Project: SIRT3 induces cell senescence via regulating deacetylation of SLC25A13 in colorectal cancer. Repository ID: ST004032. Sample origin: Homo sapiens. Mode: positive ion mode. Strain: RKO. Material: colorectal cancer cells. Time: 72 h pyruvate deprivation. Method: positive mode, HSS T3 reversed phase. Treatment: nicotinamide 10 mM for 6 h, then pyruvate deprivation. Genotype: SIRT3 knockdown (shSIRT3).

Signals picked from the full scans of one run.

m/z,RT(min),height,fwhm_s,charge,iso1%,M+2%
173.0802,2.78,2.9e5,4,-,-,-
227.1993,2.78,2.9e5,13,-,-,-
114.0660,2.79,2.8e6,56,-,-,-
243.0964,2.79,1.2e6,7,-,-,-
219.0964,2.79,8.5e5,9,-,-,-
128.0449,2.79,6.1e5,11,-,-,-
412.1361,2.79,5.8e5,7,-,-,-
197.0910,2.79,5.6e5,12,-,-,-
235.0994,2.79,3.7e5,10,-,-,-
130.9660,2.81,5.8e5,52,-,-,-
139.0746,2.81,5.1e5,25,-,-,-
139.1111,2.81,4.7e5,26,-,-,-
192.0857,2.81,3.5e5,9,-,-,-
138.0656,2.81,3.3e5,10,-,-,-
97.0076,2.82,3.4e5,11,-,-,-
234.0960,2.84,3.4e6,13,-,-,-
96.8412,2.84,4.9e5,4,-,-,-
79.0182,2.84,4.4e5,18,-,-,-
129.0178,2.84,4.0e5,4,-,-,-
104.0342,2.84,3.3e5,34,-,-,-
497.0384,2.84,3.0e5,11,-,-,-
915.1673,2.85,8.7e5,44,1,42,-
143.0696,2.85,5.4e5,52,-,-,-
161.9687,2.85,4.4e5,20,-,-,-
76.0219,2.85,4.3e5,10,-,-,-
185.0913,2.85,3.4e5,18,-,-,-
151.1111,2.85,3.2e5,9,-,-,-
137.0703,2.87,6.1e5,11,-,-,-
124.0752,2.87,3.6e5,28,-,-,-
102.0549,2.88,3.8e6,13,-,-,-
105.0698,2.88,5.7e5,23,-,-,-
252.1078,2.88,4.6e5,6,-,-,-
169.0964,2.88,4.3e5,16,-,-,-
120.9805,2.88,3.7e5,8,-,-,-
371.1107,2.88,3.2e5,8,-,-,-
137.0401,2.90,5.3e6,15,-,-,-
94.0400,2.90,6.2e5,19,-,-,-
148.0963,2.90,4.7e5,5,-,-,-
119.0350,2.91,2.3e6,15,-,-,-
158.1533,2.91,6.4e5,12,-,-,-
